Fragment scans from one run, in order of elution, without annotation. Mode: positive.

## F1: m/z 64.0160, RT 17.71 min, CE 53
54.2146 50
56.7282 53
62.5075 57
64.0185 100

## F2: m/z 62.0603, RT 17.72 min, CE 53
51.5691 5
57.2691 6
60.5169 5
62.0604 100

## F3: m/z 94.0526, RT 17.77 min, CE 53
50.9378 71
56.4298 76
68.3004 82
90.2529 100

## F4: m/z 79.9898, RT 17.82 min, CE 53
50.5546 79
68.8333 100

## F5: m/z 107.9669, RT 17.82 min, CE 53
62.9999 100
72.0810 52
92.0001 81
92.0056 83

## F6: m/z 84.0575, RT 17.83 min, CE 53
55.3405 20
56.0498 100
82.3762 22

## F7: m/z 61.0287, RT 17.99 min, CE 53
57.5078 33
61.0287 100

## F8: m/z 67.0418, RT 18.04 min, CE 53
53.0841 71
54.8678 100

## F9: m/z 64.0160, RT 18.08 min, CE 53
64.0184 100

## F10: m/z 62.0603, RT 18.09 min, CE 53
53.1189 4
58.0865 5
62.0603 100

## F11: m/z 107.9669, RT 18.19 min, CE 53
51.2210 24
53.8149 28
62.9998 100
68.3978 28
72.0809 32
89.3671 32

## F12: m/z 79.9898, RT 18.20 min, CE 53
51.3533 85
63.2828 90
69.6011 100

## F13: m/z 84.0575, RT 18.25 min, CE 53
50.5236 22
56.0498 100
58.6347 28
66.2838 26
75.4461 25

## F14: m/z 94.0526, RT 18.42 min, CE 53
51.8648 58
52.0185 100
57.4286 74
59.8222 61
60.6073 90
85.9563 68
86.7128 68
91.4153 83

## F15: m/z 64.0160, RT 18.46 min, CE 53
59.7393 60
64.0183 100

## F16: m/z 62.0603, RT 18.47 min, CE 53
56.2478 5
62.0603 100

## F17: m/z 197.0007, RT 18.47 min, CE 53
53.0643 30
60.0569 44
63.0177 60
72.9371 100
91.9998 46
92.0051 61
95.0606 37
113.9408 32
173.9858 56

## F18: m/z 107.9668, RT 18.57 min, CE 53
62.9998 100
67.0231 27
70.0003 29
92.0013 36

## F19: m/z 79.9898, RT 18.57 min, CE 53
61.7202 100
76.0751 89

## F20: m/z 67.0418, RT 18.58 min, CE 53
54.1017 100
55.2302 77
60.6459 89

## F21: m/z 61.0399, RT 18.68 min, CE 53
61.0286 62
61.0399 98
61.0845 100

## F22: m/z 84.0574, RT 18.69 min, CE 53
56.0379 21
56.0498 100

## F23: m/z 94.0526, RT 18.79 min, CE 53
52.0186 84
64.9098 75
69.8793 69
74.0925 100
94.0527 95

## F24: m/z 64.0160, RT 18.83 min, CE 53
64.0182 100

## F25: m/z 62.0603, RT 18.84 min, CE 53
53.3054 7
62.0603 100

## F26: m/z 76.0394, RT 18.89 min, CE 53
58.0655 100
76.0392 8

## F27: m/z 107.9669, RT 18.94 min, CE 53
52.6411 38
56.2246 35
58.7925 41
62.1588 47
62.9998 100
69.6040 45
87.8304 47
102.3141 45

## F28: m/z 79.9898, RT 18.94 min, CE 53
56.1606 90
57.1209 93
64.7874 96
77.1174 100

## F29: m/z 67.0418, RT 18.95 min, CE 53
56.8280 100

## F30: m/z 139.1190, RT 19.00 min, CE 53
81.0449 22
92.1104 100
121.0396 17
122.0683 13

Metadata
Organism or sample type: Mus musculus
MS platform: Thermo Q Exactive Orbitrap
Run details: material: duodenum intestinal content; time: 4 h after injection; treatment: vehicle (saline); treatment group: Vehicle; chromatography: HILIC; Merck SeQuant ZIC-HILIC (150 x 2.1 mm, 5 µm)
Data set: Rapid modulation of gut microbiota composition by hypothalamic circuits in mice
